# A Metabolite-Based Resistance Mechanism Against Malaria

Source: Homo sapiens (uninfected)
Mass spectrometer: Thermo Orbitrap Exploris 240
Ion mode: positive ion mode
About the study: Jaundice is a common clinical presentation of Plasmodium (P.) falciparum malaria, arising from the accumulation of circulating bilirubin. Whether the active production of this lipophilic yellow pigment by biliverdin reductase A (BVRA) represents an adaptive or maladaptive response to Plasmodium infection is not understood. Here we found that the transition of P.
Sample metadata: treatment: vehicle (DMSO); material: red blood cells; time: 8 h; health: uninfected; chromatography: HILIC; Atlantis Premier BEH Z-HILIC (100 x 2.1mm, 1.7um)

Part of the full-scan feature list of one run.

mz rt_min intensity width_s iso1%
315.133 0.89 5.7e6 6 17
256.118 0.89 5.3e6 4 11
224.091 0.89 1.2e6 4 11
400.341 0.90 2.9e7 6 25
424.341 0.90 5.8e6 6 26
333.144 0.90 2.1e6 6 20
414.357 0.90 1.9e6 5 25
301.118 0.90 1.3e6 5 20
412.341 0.90 6.0e5 4 24
214.253 0.90 6.0e5 5 25
393.165 0.90 5.9e5 6 22
372.310 0.92 3.1e6 4 21
398.326 0.92 2.1e6 5 26
386.326 0.92 1.9e6 5 21
406.352 0.92 1.9e6 5 24
60.044 0.92 9.0e5 4 -
450.378 0.92 6.6e5 5 -
318.300 0.93 1.9e7 4 19
362.326 0.93 7.3e6 4 20
615.178 0.93 2.6e6 4 36
288.289 0.93 2.4e6 4 17
440.336 0.93 6.7e5 4 -
244.263 0.93 6.3e5 4 -
496.339 0.95 3.7e7 3 26
274.274 0.95 2.1e7 4 17
130.159 0.95 1.8e7 5 9
524.370 0.95 1.2e7 3 -
239.148 0.95 7.0e6 3 10
300.201 0.95 5.9e6 3 -
522.354 0.95 5.8e6 3 27
344.227 0.95 2.7e6 3 -
256.175 0.95 2.6e6 3 -
283.175 0.95 2.0e6 3 -
361.139 0.95 1.9e6 6 21
432.279 0.95 1.7e6 4 -
388.253 0.95 1.6e6 3 -
230.247 0.95 1.5e6 4 -
476.306 0.95 1.1e6 4 -
198.076 0.95 9.1e5 4 -
195.122 0.96 6.8e6 6 8
841.333 0.96 2.1e6 4 -
797.158 0.96 1.9e6 5 -
841.389 0.96 1.7e6 4 -
797.053 0.96 1.6e6 4 -
114.091 0.96 1.5e6 9 -
796.948 0.96 1.2e6 4 -
890.764 0.96 1.2e6 4 -
841.557 0.96 1.1e6 3 -
890.823 0.96 1.0e6 4 -
890.528 0.96 9.4e5 4 -
890.645 0.96 9.4e5 5 -
184.985 0.96 8.6e5 6 -
841.611 0.96 8.3e5 3 -
890.883 0.96 7.9e5 4 -
841.501 0.96 6.1e5 4 -
890.941 0.98 7.1e5 4 -
240.180 1.04 9.9e5 11 12
111.091 1.04 9.6e5 7 -
182.081 1.12 6.6e5 15 10
79.021 1.13 5.1e6 7 -
74.096 1.13 5.1e6 9 -
74.096 1.17 5.0e6 4 -
79.021 1.23 8.7e6 3 -
111.091 1.23 9.6e5 13 7
79.021 1.26 1.2e7 6 -
79.021 1.27 1.3e7 4 -
74.096 1.34 5.6e6 18 5
81.017 1.34 7.3e5 10 -
332.331 1.37 4.2e6 335 24
304.299 1.37 1.8e6 385 21
400.341 1.40 6.8e6 4 25
426.357 1.40 3.8e6 4 27
258.097 1.40 2.1e6 3 -
424.341 1.40 1.1e6 4 27
361.139 1.40 9.5e5 4 18
428.373 1.40 9.0e5 5 28
300.201 1.40 6.4e5 12 13
239.149 1.41 2.0e6 10 11
274.274 1.41 1.0e6 5 18
256.175 1.41 7.9e5 9 10
284.206 1.41 7.2e5 9 14
372.310 1.41 7.0e5 3 -
79.021 1.43 1.7e7 12 0
195.122 1.44 3.5e6 5 9
79.021 1.46 1.7e7 4 0
240.180 1.46 1.6e6 5 10
79.021 1.47 1.8e7 5 2
79.021 1.52 2.2e7 5 2
707.239 1.52 1.4e6 6 38
616.176 1.54 6.7e7 11 41
614.180 1.54 4.2e6 11 38
68.464 1.54 2.9e6 6 -
657.202 1.54 1.7e6 11 39
68.576 1.54 1.1e6 6 -
700.137 1.54 7.8e5 12 42
79.021 1.55 1.4e8 3 2
694.189 1.55 1.1e7 5 45
361.139 1.55 9.5e6 4 19
97.039 1.55 2.9e6 3 -
123.055 1.55 2.9e6 3 -
80.020 1.55 1.1e6 4 -
692.194 1.55 6.8e5 5 37
151.096 1.55 6.5e5 4 -
175.086 1.55 6.4e5 3 -
496.339 1.57 1.1e7 4 24
524.370 1.57 3.8e6 4 26
522.354 1.57 1.5e6 4 -
529.398 1.57 1.2e6 4 -
60.044 1.57 1.1e6 10 -
260.185 1.57 8.1e5 5 -
684.163 1.58 1.4e6 19 38
79.021 1.60 3.9e7 6 5
68.464 1.66 1.8e6 27 -
220.118 1.72 1.1e6 7 10
79.021 1.73 8.0e6 11 -
79.021 1.77 6.6e6 4 -
168.065 1.86 8.3e6 14 9
150.055 1.86 1.9e6 12 8
246.170 1.90 1.6e6 13 13
74.096 1.90 1.5e6 22 -
176.074 1.90 7.0e5 6 -
176.074 1.95 8.0e5 4 8
79.021 1.97 3.4e6 22 -
180.081 1.97 8.0e5 6 5
258.170 1.97 5.7e5 9 15
302.196 2.10 1.1e6 10 16
60.044 2.10 8.6e5 12 -
74.096 2.18 1.5e6 5 -
60.044 2.18 8.5e5 6 -
170.081 2.27 4.1e6 17 9
232.154 2.37 2.1e6 18 11
137.046 2.43 1.5e6 3 -
118.122 2.43 1.3e6 6 -
74.096 2.46 2.2e6 33 5
60.044 2.52 9.5e5 23 -
118.122 2.55 3.4e6 6 7
138.049 2.55 1.5e6 6 -
181.083 2.57 6.4e5 6 -
159.028 2.58 3.7e6 7 -
118.123 2.60 3.4e6 5 8
175.001 2.61 3.5e6 15 6
295.066 2.61 1.6e6 13 11
137.046 2.63 4.1e7 15 0
138.043 2.64 6.0e5 9 -
118.122 2.66 3.4e6 9 -
138.049 2.66 2.3e6 13 2
273.084 2.66 1.9e6 13 11
181.083 2.66 7.3e5 10 7
752.214 2.67 6.6e5 16 47
134.117 2.71 2.1e6 12 7
182.103 2.72 1.1e6 19 8
276.101 2.72 6.2e5 16 15
60.044 2.89 8.6e5 8 -
74.096 2.91 1.7e6 12 -
202.180 3.05 1.9e6 18 12
247.144 3.06 3.2e7 17 15
263.139 3.06 4.9e6 29 15
188.070 3.06 3.2e6 16 12
74.096 3.09 1.8e6 6 -
79.021 3.20 6.3e5 36 -
218.138 3.22 3.6e7 22 11
74.096 3.25 1.9e6 8 -
114.066 3.26 1.7e6 12 5
60.044 3.26 9.5e5 34 -
74.096 3.28 1.8e6 5 -
190.107 3.31 6.4e5 8 -
74.096 3.35 1.9e6 5 -
104.107 3.35 1.5e6 4 -
74.096 3.43 1.9e6 8 -
104.107 3.49 4.0e7 3 5
190.107 3.51 9.1e5 19 -
104.107 3.52 5.2e7 7 6
148.114 3.54 8.8e5 14 7
104.107 3.58 8.3e7 4 -
60.044 3.63 9.0e5 6 -
105.110 3.65 5.6e6 20 2
104.107 3.66 1.0e8 3 0
104.107 3.71 1.0e8 12 0
60.044 3.74 9.8e5 63 -
104.109 3.74 6.4e5 14 -
74.096 3.79 1.5e6 11 -
104.107 3.80 7.5e7 4 -
74.096 3.83 1.6e6 3 -
104.107 3.91 2.0e7 5 -
74.096 3.93 1.8e6 9 -
74.096 4.00 1.8e6 23 -
76.076 4.00 1.1e6 3 -
160.133 4.05 1.3e7 22 9
186.149 4.05 7.5e5 44 -
76.076 4.07 8.0e6 6 -
76.076 4.10 7.6e6 5 -
76.076 4.14 9.6e6 4 4
76.076 4.17 1.1e7 5 4
76.076 4.19 1.1e7 6 4
76.076 4.24 1.1e7 6 -
151.144 4.24 1.0e6 18 7
76.076 4.30 9.5e6 5 0
160.133 4.33 8.9e6 15 9
76.076 4.37 7.1e6 5 -
76.076 4.40 6.7e6 4 -
76.076 4.44 4.9e6 4 -
90.091 4.45 8.6e5 8 -
76.076 4.47 4.2e6 7 -
74.096 4.48 1.4e6 27 -
90.091 4.54 1.0e6 11 4
132.102 4.70 2.3e6 7 -
120.081 4.74 1.4e6 7 -
139.119 4.81 9.2e5 6 -
132.102 4.82 1.0e7 6 -
86.096 4.82 1.2e6 4 -
190.012 4.84 9.9e5 8 -
106.086 4.84 9.9e5 3 -
204.116 4.84 6.6e5 7 -
106.086 4.85 1.2e6 6 -
167.089 4.87 1.7e6 9 -
166.086 4.90 1.7e7 18 11
172.106 4.90 8.8e6 18 3
120.081 4.90 2.3e6 8 9
106.086 4.90 1.5e6 4 -
190.012 4.90 1.0e6 7 6
204.116 4.93 1.3e6 13 -
126.101 4.93 9.4e5 15 -
106.086 4.96 1.8e6 10 6
204.123 4.98 1.6e8 31 10
132.102 4.98 2.7e7 5 0
205.120 4.98 7.3e5 13 6
139.119 4.99 3.3e6 10 -
200.128 5.02 8.2e5 12 -
204.117 5.04 1.2e6 18 -
132.102 5.05 3.3e7 3 -
205.120 5.07 5.8e5 13 -
204.117 5.08 1.0e6 15 -
132.102 5.10 4.0e7 8 7
86.096 5.10 4.9e6 5 6
139.119 5.13 4.8e6 13 -
747.270 5.13 6.1e5 19 51
132.102 5.14 4.0e7 8 7
86.096 5.14 4.9e6 6 6
262.165 5.24 3.2e6 25 14
204.129 5.25 8.4e5 14 -
204.117 5.27 7.8e5 5 -
172.133 5.28 1.2e6 32 -
204.118 5.30 8.4e5 6 -
204.131 5.30 8.2e5 8 -
144.102 5.31 7.0e6 4 -
200.128 5.31 1.1e6 19 -
74.096 5.35 9.1e5 17 -
144.102 5.41 4.5e7 4 -
132.102 5.41 2.0e7 6 -
292.132 5.42 1.9e6 19 -
176.128 5.45 7.4e5 3 -
132.102 5.48 2.5e7 3 -
144.102 5.53 8.2e7 4 7
132.102 5.56 3.8e7 7 7
145.105 5.56 6.8e6 4 -
86.096 5.58 5.8e6 7 -
139.119 5.58 4.4e6 7 -
92.110 5.58 5.9e5 11 -
132.102 5.61 4.1e7 7 6
188.139 5.61 7.3e5 6 -
86.096 5.62 6.3e6 4 6
221.092 5.62 2.4e6 14 -
144.102 5.65 1.2e8 14 0
86.096 5.65 5.5e6 5 6
265.111 5.67 3.3e6 26 13
287.196 5.67 3.2e6 14 15
145.105 5.68 8.7e6 12 3
276.101 5.68 7.8e5 21 18
144.098 5.70 1.1e6 15 -
188.139 5.70 9.4e5 10 10
182.057 5.71 1.6e6 18 8
118.086 5.73 3.5e6 4 -
202.155 5.73 2.0e6 23 -
144.106 5.73 8.7e5 7 -
74.096 5.75 1.0e6 11 -
144.106 5.75 7.5e5 4 -
188.070 5.76 6.0e5 4 -
118.086 5.79 1.6e7 4 -
176.128 5.81 9.0e6 18 9
176.139 5.85 1.4e6 5 -
188.070 5.87 1.2e6 6 10
156.042 5.87 7.8e5 5 -
177.132 5.87 5.7e5 4 -
118.086 5.88 8.3e7 7 -
205.097 5.88 2.2e6 12 12
186.112 5.90 1.3e6 11 9
119.089 5.95 6.3e6 12 -
303.191 5.95 1.3e6 11 14
156.042 5.95 1.0e6 15 -
74.096 6.01 1.4e6 9 -
229.154 6.02 6.4e6 32 -
235.165 6.05 4.5e6 13 12
179.004 6.05 1.8e6 7 -
118.086 6.07 1.3e8 7 5
184.133 6.07 3.0e6 14 12
176.139 6.07 2.4e6 17 7
230.158 6.07 7.2e5 31 -
162.123 6.10 1.2e6 5 7
118.089 6.10 9.5e5 9 -
74.096 6.13 1.7e6 6 -
156.072 6.13 8.3e5 6 -
176.139 6.16 1.2e6 6 -
132.102 6.16 9.3e5 11 -
188.128 6.19 2.7e7 10 10
179.005 6.19 4.1e6 11 5
74.096 6.22 2.1e6 6 -
111.092 6.24 8.7e5 24 -
150.058 6.25 3.9e6 12 5
248.149 6.25 3.0e6 7 11
156.072 6.25 1.6e6 10 -
176.128 6.30 1.8e7 11 8
74.096 6.30 2.6e6 8 -
146.117 6.32 2.2e7 4 -
138.055 6.33 2.0e6 14 7
146.117 6.41 4.1e7 6 8
74.096 6.41 3.3e6 4 -
111.091 6.44 1.3e6 11 -
146.117 6.45 3.7e7 7 -
189.131 6.45 1.1e6 8 -
74.096 6.47 3.5e6 4 -
223.031 6.49 7.3e5 12 9
118.086 6.50 1.9e6 6 -
111.092 6.55 1.2e6 7 -
186.112 6.58 7.4e5 10 12
74.096 6.59 4.2e6 4 5
111.091 6.62 1.3e6 11 -
74.096 6.69 4.7e6 5 5
241.154 6.72 1.4e7 81 13
176.128 6.73 1.2e7 8 9
118.086 6.75 3.7e6 6 -
123.103 6.78 1.1e6 5 -
72.081 6.79 1.3e6 6 -
118.086 6.84 8.4e6 6 -
272.106 6.84 1.7e6 13 11
123.103 6.89 2.3e6 8 -
72.081 6.89 2.3e6 8 5
198.052 6.89 9.6e5 4 -
182.078 6.89 6.5e5 6 -
118.086 6.92 1.0e7 6 0
74.096 6.93 6.1e6 11 4
160.097 6.98 1.5e7 15 8
116.070 6.99 3.6e6 4 -
203.139 7.01 2.6e7 7 0
204.142 7.01 2.6e6 7 4
74.096 7.02 6.3e6 9 -
111.091 7.02 1.6e6 13 -
121.087 7.04 3.9e6 4 -
162.112 7.04 6.9e5 8 -
174.112 7.10 1.7e7 10 9
200.128 7.10 9.8e5 12 -
121.087 7.12 7.1e6 9 -
70.065 7.13 1.7e6 9 5
116.070 7.15 3.0e7 4 0
74.096 7.15 5.6e6 4 -
117.074 7.15 1.6e6 8 2
116.070 7.18 2.0e7 5 0
74.096 7.18 6.0e6 7 -
70.065 7.18 1.7e6 7 5
74.096 7.19 6.5e6 7 -
74.096 7.21 6.8e6 4 -
146.117 7.29 9.3e5 7 8
111.091 7.32 1.6e6 12 -
84.911 7.33 1.9e6 5 -
74.096 7.37 8.8e6 5 -
86.908 7.37 1.8e6 5 -
144.102 7.37 1.2e6 7 8
84.911 7.38 4.4e6 5 -
111.091 7.38 1.5e6 4 -
111.091 7.43 1.5e6 4 -
74.096 7.44 8.5e6 5 5
84.911 7.44 5.8e6 6 -
86.908 7.46 2.4e6 7 -
74.096 7.47 8.9e6 10 5
229.154 7.49 1.9e7 6 11
162.112 7.50 1.0e8 5 0
200.068 7.50 1.4e7 5 0
163.115 7.50 8.7e6 5 4
103.039 7.50 1.2e6 4 4
201.071 7.50 1.1e6 5 8
267.110 7.50 9.6e5 6 9
122.924 7.52 4.1e6 3 -
241.154 7.54 9.4e6 6 -
182.081 7.54 1.3e6 6 9
279.110 7.55 7.2e5 7 12
208.884 7.60 2.8e6 5 -
122.924 7.61 2.3e7 6 1
79.990 7.61 1.5e6 7 -
262.128 7.64 2.8e6 5 10
74.096 7.64 2.0e6 7 -
192.123 7.64 1.1e6 4 10
122.924 7.71 3.5e7 7 1
290.847 7.72 5.2e7 10 3
206.886 7.72 2.3e7 11 2
458.769 7.72 1.3e7 10 6
374.808 7.72 8.1e6 10 5
626.691 7.72 4.5e6 9 7
176.128 7.72 3.7e6 5 8
710.653 7.72 2.5e6 9 9
79.990 7.72 2.1e6 9 3
294.843 7.72 1.6e6 10 4
